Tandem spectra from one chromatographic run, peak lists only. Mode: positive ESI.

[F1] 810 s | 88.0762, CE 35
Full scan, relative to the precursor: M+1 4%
peaks = [(52.9662, 0.01), (64.9421, 0.01), (70.0659, 0.04), (72.0452, 0.01), (88.0763, 1.00)]

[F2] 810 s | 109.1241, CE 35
peaks = [(61.9853, 0.04), (61.9880, 0.03), (63.0917, 0.18), (109.1242, 1.00)]

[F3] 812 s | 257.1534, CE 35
peaks = [(56.9291, 0.03), (167.1184, 0.10), (193.1338, 0.05), (212.0953, 1.00), (257.1501, 0.29)]

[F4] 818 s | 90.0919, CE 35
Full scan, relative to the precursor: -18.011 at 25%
peaks = [(66.8999, 0.12), (72.0452, 0.33), (72.0816, 1.00), (90.0920, 0.53)]

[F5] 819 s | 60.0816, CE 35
peaks = [(58.0659, 0.28), (60.0816, 1.00)]

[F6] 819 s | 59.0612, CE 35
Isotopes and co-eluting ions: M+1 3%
peaks = [(58.0660, 0.08), (59.0612, 1.00)]

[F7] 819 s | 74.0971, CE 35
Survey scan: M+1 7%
peaks = [(52.5718, 0.01), (53.3054, 0.01), (53.3451, 0.01), (56.0503, 0.04), (57.0707, 0.03), (57.9920, 0.01), (61.9436, 0.01), (61.9838, 0.01), (62.0466, 0.01), (62.0730, 0.01), (74.0972, 1.00)]

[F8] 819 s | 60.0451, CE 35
peaks = [(58.0659, 0.51), (60.0452, 1.00)]

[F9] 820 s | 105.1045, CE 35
peaks = [(55.9309, 0.02), (56.9510, 0.03), (58.0661, 0.10), (60.0816, 1.00), (61.0850, 0.06), (66.9299, 0.04)]

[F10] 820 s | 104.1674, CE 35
peaks = [(58.0661, 0.07), (60.0816, 1.00)]

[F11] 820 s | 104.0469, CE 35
peaks = [(58.0659, 0.08), (60.0816, 1.00)]

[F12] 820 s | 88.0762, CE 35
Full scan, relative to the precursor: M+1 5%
peaks = [(59.9191, 0.01), (70.0658, 0.05), (72.0452, 0.01), (80.0145, 0.01), (88.0763, 1.00)]

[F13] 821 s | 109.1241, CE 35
peaks = [(61.0761, 0.01), (62.0883, 0.01), (63.0917, 0.16), (109.1242, 1.00)]

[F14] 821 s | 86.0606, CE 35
peaks = [(68.0251, 0.10), (69.0342, 0.23), (70.0659, 0.12), (71.0737, 0.10), (86.0608, 1.00)]

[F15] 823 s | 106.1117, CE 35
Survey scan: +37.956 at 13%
peaks = [(58.0661, 0.10), (59.0694, 0.07), (60.0816, 0.79), (61.0850, 1.00), (106.1117, 0.49), (106.1147, 0.19)]

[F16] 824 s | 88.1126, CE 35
peaks = [(70.0659, 1.00), (72.0452, 0.34), (72.0814, 0.13), (88.1127, 0.26)]

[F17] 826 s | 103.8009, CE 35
peaks = [(58.0660, 0.08), (60.0816, 1.00)]

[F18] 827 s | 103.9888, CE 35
peaks = [(58.0659, 0.07), (60.0816, 1.00)]

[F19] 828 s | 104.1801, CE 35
peaks = [(58.0659, 0.07), (59.0738, 0.03), (60.0816, 1.00)]

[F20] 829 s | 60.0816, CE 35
peaks = [(58.0660, 0.29), (60.0816, 1.00)]

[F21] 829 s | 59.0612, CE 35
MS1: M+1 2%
peaks = [(58.0660, 0.21), (59.0612, 1.00)]

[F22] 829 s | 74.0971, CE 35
peaks = [(56.0504, 0.02), (74.0972, 1.00)]

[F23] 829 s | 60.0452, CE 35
peaks = [(58.0660, 1.00), (60.0452, 0.83)]

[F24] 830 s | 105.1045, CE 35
peaks = [(58.0661, 0.06), (59.0739, 0.05), (60.0816, 1.00), (61.0850, 0.07), (61.9297, 0.02), (83.0076, 0.02)]

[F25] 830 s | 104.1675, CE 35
peaks = [(58.0660, 0.08), (59.0739, 0.03), (60.0816, 1.00)]

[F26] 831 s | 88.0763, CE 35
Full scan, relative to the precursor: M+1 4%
peaks = [(63.9377, 0.01), (70.0659, 0.05), (72.0451, 0.02), (78.9891, 0.01), (88.0763, 1.00)]

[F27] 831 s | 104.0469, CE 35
peaks = [(58.0660, 0.09), (60.0816, 1.00)]

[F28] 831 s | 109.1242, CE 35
peaks = [(61.0760, 0.01), (63.0917, 0.18), (109.1242, 1.00)]

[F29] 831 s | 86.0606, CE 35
peaks = [(62.0483, 0.07), (68.0503, 0.10), (71.0738, 0.10), (86.0607, 1.00)]

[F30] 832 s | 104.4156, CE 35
peaks = [(58.0660, 0.08), (60.0816, 1.00)]

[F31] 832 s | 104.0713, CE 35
peaks = [(58.0660, 0.09), (60.0816, 1.00)]

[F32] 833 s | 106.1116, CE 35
peaks = [(58.0660, 0.08), (59.0693, 0.10), (60.0816, 0.81), (61.0850, 1.00), (106.1117, 0.48), (106.1147, 0.18)]

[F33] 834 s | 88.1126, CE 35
peaks = [(53.0394, 0.12), (67.0676, 0.12), (70.0659, 1.00), (72.0451, 0.29), (88.1127, 0.19)]

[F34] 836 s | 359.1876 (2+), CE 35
peaks = [(52.6571, 0.27), (52.8065, 0.27), (56.7691, 0.29), (59.0551, 0.30), (69.3075, 0.29), (70.0660, 0.71), (89.8763, 0.27), (116.8248, 0.26), (123.4765, 0.35), (139.0867, 0.50), (148.0505, 0.28), (167.0818, 0.68), (175.1190, 0.33), (209.0924, 1.00), (255.1445, 0.52), (272.1723, 0.40), (291.9253, 0.27), (350.6741, 0.72), (359.1878, 0.87), (415.2615, 0.35), (492.2552, 0.26), (629.4461, 0.29)]

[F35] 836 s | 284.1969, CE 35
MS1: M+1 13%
peaks = [(61.9558, 0.38), (67.0656, 0.51), (69.8894, 0.58), (69.9334, 0.38), (69.9376, 0.42), (75.9935, 0.44), (139.1362, 0.38), (193.1344, 0.68), (239.1389, 1.00)]

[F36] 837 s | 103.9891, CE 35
peaks = [(58.0660, 0.08), (60.0816, 1.00)]

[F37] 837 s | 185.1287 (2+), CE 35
peaks = [(51.2888, 0.16), (55.2139, 0.16), (57.3654, 0.17), (57.4479, 0.15), (59.6304, 0.17), (61.8661, 0.17), (64.3985, 0.16), (74.4786, 0.15), (83.1747, 0.16), (84.0815, 0.46), (91.3253, 0.16), (92.2834, 0.17), (95.0998, 0.16), (133.4031, 0.16), (153.6121, 0.20), (185.1285, 1.00), (240.1710, 0.58), (241.1546, 0.29), (257.8909, 0.19), (261.3307, 0.15), (295.8955, 0.16), (342.6689, 0.17)]

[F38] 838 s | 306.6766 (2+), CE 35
peaks = [(55.2709, 0.29), (61.9037, 0.23), (61.9279, 0.22), (69.0809, 0.25), (70.0659, 0.97), (77.3135, 0.21), (82.8262, 0.22), (84.0814, 1.00), (96.1139, 0.21), (97.2108, 0.20), (112.0873, 0.32), (125.5798, 0.21), (129.1024, 0.61), (130.0868, 0.28), (162.3405, 0.22), (171.0905, 0.21), (227.8035, 0.23), (306.6770, 0.76), (341.1929, 0.24), (341.8779, 0.21), (369.1888, 0.61), (400.4498, 0.21)]

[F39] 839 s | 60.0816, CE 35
peaks = [(58.0660, 0.30), (60.0816, 1.00)]

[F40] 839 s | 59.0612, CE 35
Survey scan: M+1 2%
peaks = [(58.0660, 0.10), (59.0352, 0.01), (59.0612, 1.00)]

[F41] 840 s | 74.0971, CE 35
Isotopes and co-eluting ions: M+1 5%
peaks = [(56.0504, 0.02), (58.0297, 0.01), (74.0972, 1.00)]

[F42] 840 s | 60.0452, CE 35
peaks = [(58.0660, 0.68), (60.0452, 1.00)]

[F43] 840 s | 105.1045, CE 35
peaks = [(58.0660, 0.09), (59.9272, 0.03), (60.0816, 1.00), (61.0849, 0.07), (74.9074, 0.02), (102.0504, 0.03)]

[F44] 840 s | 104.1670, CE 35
peaks = [(58.0659, 0.09), (60.0816, 1.00)]

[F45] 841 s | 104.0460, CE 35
peaks = [(58.0660, 0.07), (60.0816, 1.00)]

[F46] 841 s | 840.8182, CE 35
peaks = [(509.4008, 1.00), (580.8256, 0.97), (758.8692, 0.85)]

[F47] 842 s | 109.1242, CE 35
peaks = [(61.0761, 0.02), (62.0883, 0.01), (63.0916, 0.18), (109.1242, 1.00)]

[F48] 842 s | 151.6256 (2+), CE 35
peaks = [(58.0660, 0.26), (59.0738, 0.34), (60.0771, 0.01), (60.0816, 0.04), (72.0816, 0.01), (74.0608, 0.03), (84.0814, 0.04), (89.0602, 0.01), (114.1281, 0.09), (115.1314, 0.01), (128.6231, 0.13), (129.1247, 0.02), (130.0867, 0.01), (134.0601, 0.01), (140.1074, 0.01), (141.1150, 0.01), (151.6258, 1.00), (185.1653, 0.01), (199.1443, 0.02), (199.1808, 0.02), (203.9850, 0.01), (243.1711, 0.01)]

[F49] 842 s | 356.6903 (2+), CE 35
peaks = [(60.0452, 0.11), (70.0659, 0.18), (84.0450, 0.14), (84.0815, 0.46), (127.0867, 0.08), (129.1025, 0.98), (130.1058, 0.06), (155.0816, 0.06), (158.0926, 0.07), (169.0608, 0.07), (175.1192, 0.38), (215.1143, 0.07), (216.1343, 0.09), (220.6347, 0.07), (255.1451, 0.09), (272.1714, 0.22), (312.1669, 0.09), (329.1934, 1.00), (330.1969, 0.16), (339.3448, 0.10), (356.6906, 0.87), (457.2888, 0.08)]

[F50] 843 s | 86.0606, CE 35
peaks = [(69.0342, 0.17), (86.0607, 1.00)]

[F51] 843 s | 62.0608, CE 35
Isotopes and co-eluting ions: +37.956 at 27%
peaks = [(50.4740, 0.15), (52.7187, 0.16), (55.0192, 0.15), (55.2550, 0.17), (55.3490, 0.16), (55.5425, 0.16), (57.1787, 0.18), (59.3041, 0.17), (62.0609, 1.00)]

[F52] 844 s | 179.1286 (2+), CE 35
peaks = [(59.3372, 0.33), (66.8330, 0.28), (72.7996, 0.26), (84.0815, 1.00), (95.0869, 0.26), (105.2551, 0.26), (118.2660, 0.29), (119.0494, 0.26), (129.6882, 0.26), (147.6128, 0.43), (152.0710, 0.41), (152.5981, 0.26), (161.0602, 0.26), (163.1329, 0.31), (179.1292, 0.51), (182.6190, 0.34), (205.5562, 0.60), (206.3872, 0.29), (228.1708, 0.71), (229.1546, 0.74), (304.8684, 0.58), (355.9819, 0.27)]

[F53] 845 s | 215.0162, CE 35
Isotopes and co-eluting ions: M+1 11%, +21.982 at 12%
peaks = [(59.9886, 0.17), (72.0814, 0.23), (72.9175, 0.18), (84.0813, 0.60), (90.0918, 0.66), (104.9426, 0.19), (125.0070, 0.33), (140.1131, 0.20), (170.0649, 0.29), (215.0164, 1.00)]

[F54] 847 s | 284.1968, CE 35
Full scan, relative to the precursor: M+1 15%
peaks = [(55.9932, 0.27), (61.9826, 0.35), (61.9981, 0.32), (66.0550, 0.32), (67.0704, 0.31), (70.0077, 0.41), (70.0746, 0.29), (71.0133, 0.31), (72.9570, 0.32), (84.0813, 0.64), (110.0718, 0.34), (116.0481, 0.30), (175.1194, 0.33), (193.1334, 0.52), (206.1024, 0.59), (218.8735, 0.32), (236.9582, 0.34), (239.1392, 1.00), (267.8789, 0.31)]

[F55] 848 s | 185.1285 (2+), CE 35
peaks = [(58.0660, 0.26), (59.3544, 0.07), (61.7581, 0.08), (64.2103, 0.08), (67.0550, 0.11), (74.1446, 0.07), (84.0815, 1.00), (85.0654, 0.11), (85.0848, 0.10), (98.0787, 0.16), (128.1073, 0.08), (129.0186, 0.07), (153.6128, 0.35), (178.5295, 0.07), (185.1288, 0.74), (195.1497, 0.20), (240.1708, 0.92), (241.1548, 0.76), (241.1739, 0.13), (242.1584, 0.12), (304.8788, 0.11), (352.2231, 0.38)]

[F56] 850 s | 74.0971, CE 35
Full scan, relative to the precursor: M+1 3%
peaks = [(55.0006, 0.01), (56.0504, 0.02), (57.0659, 0.01), (57.0966, 0.01), (59.1807, 0.01), (61.6056, 0.01), (61.6630, 0.02), (61.6853, 0.01), (64.1554, 0.01), (66.7875, 0.01), (74.0972, 1.00)]

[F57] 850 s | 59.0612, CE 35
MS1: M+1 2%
peaks = [(58.0659, 0.02), (59.0612, 1.00), (59.0870, 0.01)]

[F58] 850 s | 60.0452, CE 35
peaks = [(58.0659, 0.10), (60.0453, 1.00)]

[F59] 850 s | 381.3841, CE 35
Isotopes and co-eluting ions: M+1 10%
peaks = [(52.0336, 0.30), (62.0339, 0.34), (70.0659, 0.76), (72.0300, 0.36), (84.0816, 0.33), (95.0924, 0.31), (100.1082, 0.32), (123.8547, 0.35), (129.1026, 1.00), (164.2088, 0.31), (186.1234, 0.34), (304.8720, 0.35), (362.8403, 0.54)]

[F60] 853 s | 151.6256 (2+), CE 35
peaks = [(58.0660, 0.28), (59.0738, 0.34), (60.0771, 0.01), (60.0816, 0.03), (69.8253, 0.01), (72.0816, 0.01), (74.0608, 0.04), (82.2606, 0.01), (84.0815, 0.05), (85.0711, 0.01), (114.1282, 0.09), (128.6231, 0.16), (129.1248, 0.02), (130.0867, 0.01), (140.1071, 0.01), (151.6258, 1.00), (185.1652, 0.02), (199.1449, 0.01), (199.1812, 0.02), (203.9779, 0.01), (203.9874, 0.01), (233.0423, 0.01)]

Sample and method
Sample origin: Bacteroides thetaiotaomicron
Acquired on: Thermo Q-Exactive HF
Run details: material: microbial cells; time: 24 h; method: HILIC-HRMS; strain: ATCC 29148; treatment: 13C-labelled inulin tracer; sample source: Bacteroides thetaiotaomicron cells
Dataset: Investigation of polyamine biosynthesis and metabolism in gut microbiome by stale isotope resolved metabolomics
